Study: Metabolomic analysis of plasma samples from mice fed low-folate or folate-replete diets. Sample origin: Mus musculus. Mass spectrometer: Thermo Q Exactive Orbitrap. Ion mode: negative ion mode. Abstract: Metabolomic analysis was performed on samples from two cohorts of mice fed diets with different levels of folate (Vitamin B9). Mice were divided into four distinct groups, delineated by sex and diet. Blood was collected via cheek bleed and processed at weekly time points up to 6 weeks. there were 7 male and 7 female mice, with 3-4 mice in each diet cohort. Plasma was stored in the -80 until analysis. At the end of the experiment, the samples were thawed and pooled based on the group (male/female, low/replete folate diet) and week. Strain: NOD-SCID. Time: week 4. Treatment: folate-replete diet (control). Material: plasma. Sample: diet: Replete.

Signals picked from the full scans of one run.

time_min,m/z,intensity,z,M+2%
17.99,295.037,9.8e4,-,-
17.99,73.728,8.6e4,-,-
17.99,200.958,8.5e4,-,-
17.99,70.313,8.4e4,-,-
17.99,180.971,7.7e4,-,-
18.00,269.928,4.2e5,-,-
18.00,754.087,3.3e5,-,-
18.00,860.053,3.1e5,-,-
18.00,686.281,2.9e5,-,-
18.00,123.004,1.0e5,-,-
18.00,102.990,9.9e4,-,-
18.02,560.318,3.6e5,2,-
18.02,122.972,2.8e5,-,-
18.02,983.677,2.6e5,-,-
18.02,122.963,2.2e5,-,-
18.02,580.815,1.7e5,-,-
18.02,838.396,1.3e5,-,-
18.02,99.006,9.4e4,-,-
18.04,162.970,2.4e5,-,-
18.04,208.955,2.1e5,-,-
18.04,162.906,1.7e5,-,-
18.04,522.864,1.4e5,-,-
18.06,803.074,1.3e5,-,-
18.06,384.877,1.3e5,-,-
18.06,168.962,9.1e4,-,-
18.08,122.974,1.7e5,-,-
18.10,122.963,1.9e5,-,-
18.10,156.944,9.0e4,-,-
18.10,648.121,6.0e4,-,-
18.14,122.973,1.7e5,-,-
18.14,895.373,1.5e5,-,-
18.14,114.936,7.1e4,-,-
18.16,162.907,6.4e4,-,-
18.16,122.933,4.2e4,-,-
18.16,140.966,3.6e4,-,-
18.18,222.916,7.8e4,-,-
18.18,266.929,7.3e4,-,-
18.18,784.083,6.3e4,-,-
18.20,424.888,3.1e5,-,-
18.20,596.824,1.9e5,-,-
18.20,530.851,1.3e5,-,-
18.20,551.828,1.2e5,-,-
18.20,816.743,9.6e4,-,-
18.20,624.809,9.4e4,-,-
18.20,797.415,7.6e4,-,-
18.20,878.708,7.1e4,-,-
18.20,836.741,6.9e4,-,-
18.20,922.706,5.4e4,-,-
18.20,905.695,5.0e4,-,-
18.20,852.714,4.8e4,-,-
18.20,890.045,4.4e4,-,-
18.20,848.750,3.4e4,-,-
18.22,138.942,4.4e5,-,-
18.22,359.896,2.1e5,-,-
18.22,490.859,1.6e5,-,-
18.22,779.735,1.2e5,-,-
18.22,763.762,1.2e5,-,-
18.22,296.941,1.2e5,-,-
18.22,730.774,1.1e5,-,-
18.22,604.811,1.0e5,-,-
18.22,657.794,9.5e4,-,-
18.22,710.778,8.8e4,-,-
18.22,889.722,6.8e4,-,-
18.22,317.922,5.7e4,-,-
18.22,94.983,5.1e4,-,-
18.22,808.063,4.2e4,-,-
18.22,814.080,3.9e4,-,-
18.22,865.376,3.8e4,-,-
18.22,828.751,3.7e4,-,-
18.22,251.950,3.6e4,-,-
18.22,393.383,3.6e4,-,-
18.24,252.951,3.3e5,-,-
18.24,392.882,2.9e5,-,-
18.24,339.900,2.3e5,-,-
18.24,355.874,1.8e5,-,-
18.24,808.758,1.6e5,-,-
18.24,673.770,1.3e5,-,-
18.24,211.958,1.2e5,-,-
18.24,677.792,1.2e5,-,-
18.24,783.757,1.1e5,-,-
18.24,914.723,1.1e5,-,-
18.24,640.783,1.0e5,-,-
18.24,746.748,9.5e4,-,-
18.24,571.826,8.5e4,-,-
18.24,726.750,6.0e4,2,-
18.24,194.906,4.8e4,-,-
18.24,186.979,4.1e4,-,-
18.24,331.913,3.8e4,-,-
18.26,408.856,2.1e5,-,-
18.26,286.917,1.3e5,-,-
18.26,620.787,1.1e5,-,-
18.26,693.766,8.5e4,-,-
18.26,799.730,6.9e4,1,-
18.26,702.791,6.4e4,-,-
18.26,755.774,4.3e4,-,-
18.26,792.783,4.1e4,-,-
18.26,885.699,4.0e4,-,-
18.28,522.807,1.9e5,-,-
18.28,562.801,1.3e5,-,-
18.28,734.739,1.3e5,1,-
18.28,840.707,1.3e5,1,-
18.28,375.870,1.1e5,-,-
18.28,125.900,1.0e5,-,-
18.28,567.803,9.6e4,-,-
18.28,587.799,5.8e4,-,-
18.28,701.753,5.3e4,-,-
18.28,284.899,5.3e4,-,-
18.28,580.851,5.1e4,-,-
18.28,408.914,4.8e4,-,-
18.28,383.894,4.8e4,-,-
18.28,787.722,4.8e4,-,-
18.28,832.716,4.8e4,-,-
18.28,328.889,4.0e4,-,-
18.28,190.976,3.7e4,-,-
18.28,392.382,3.7e4,-,-
18.28,668.766,3.6e4,-,-
18.30,456.835,3.1e5,-,-
18.30,628.774,1.8e5,-,-
18.30,145.986,1.3e5,-,-
18.30,302.949,1.1e5,-,-
18.30,368.921,7.4e4,-,-
18.30,946.671,7.4e4,-,-
18.30,754.736,5.8e4,-,-
18.30,962.644,5.5e4,-,-
18.30,351.909,5.5e4,-,-
18.30,648.769,5.5e4,-,-
18.30,363.861,5.4e4,-,-
18.30,681.756,5.2e4,-,-
18.30,656.757,4.6e4,-,-
18.30,762.724,4.2e4,-,-
18.30,277.930,4.1e4,-,-
18.30,689.744,4.1e4,-,-
18.30,383.857,4.0e4,-,-
18.30,172.965,3.4e4,-,-
18.32,196.985,1.6e5,-,-
18.32,106.994,1.3e5,-,-
18.32,750.715,9.2e4,-,-
18.32,856.680,8.5e4,-,-
18.32,262.956,7.9e4,-,-
18.32,236.977,6.3e4,-,-
18.32,288.896,6.1e4,-,-
18.32,595.786,5.9e4,-,-
18.32,461.838,4.5e4,-,-
18.32,636.760,4.3e4,-,-
18.34,125.005,1.6e5,-,-
18.34,538.781,1.5e5,-,-
18.34,644.748,1.2e5,-,-
18.34,578.775,8.6e4,-,-
18.34,424.830,8.3e4,1,-
18.34,180.933,8.2e4,-,-
18.34,227.932,7.7e4,-,-
18.34,872.654,7.4e4,-,-
18.34,477.812,6.2e4,-,-
18.34,583.777,4.4e4,-,-
18.34,575.790,4.3e4,-,-
18.34,469.825,3.7e4,-,-
18.34,978.617,3.6e4,-,-
18.36,366.845,4.4e5,1,-
18.36,432.817,3.8e5,1,16
18.36,472.809,2.3e5,-,-
18.36,131.013,1.4e5,-,-
18.36,312.876,8.9e4,-,-
18.36,660.722,7.5e4,1,34
18.36,888.626,4.8e4,-,-
18.36,591.764,4.2e4,-,-
18.36,81.015,4.0e4,-,-
18.36,296.902,3.9e4,-,-
18.36,684.741,3.8e4,-,-
18.36,600.750,3.7e4,-,-
18.36,713.704,3.5e4,-,-
18.36,700.716,3.5e4,-,-
18.38,554.756,1.2e5,-,-
18.38,594.748,7.7e4,-,-
18.38,766.689,6.1e4,-,-
18.38,676.697,5.7e4,-,-
18.38,164.959,5.4e4,-,-
18.38,293.904,4.4e4,-,-
18.38,474.807,4.3e4,-,-
18.38,485.799,3.9e4,-,-
18.38,904.600,3.5e4,-,-
18.40,488.783,1.8e5,-,-
18.40,570.730,1.2e5,-,-
18.40,798.636,6.8e4,1,44
18.40,230.931,6.6e4,-,-
18.40,158.951,6.0e4,-,-
18.40,184.930,5.9e4,-,-
18.40,161.960,5.9e4,-,-
18.40,501.773,5.5e4,-,-
18.40,556.754,4.0e4,-,-
18.40,920.573,3.8e4,-,-
18.42,200.942,4.6e5,-,-
18.42,448.791,3.1e5,1,26
18.42,246.904,1.7e5,-,-
18.42,504.757,1.5e5,-,-
18.42,117.963,7.4e4,-,-
18.42,814.609,6.8e4,-,-
18.42,304.870,6.2e4,-,-
18.42,490.781,5.2e4,-,-
18.42,440.804,5.2e4,-,-
18.42,238.898,4.9e4,-,-
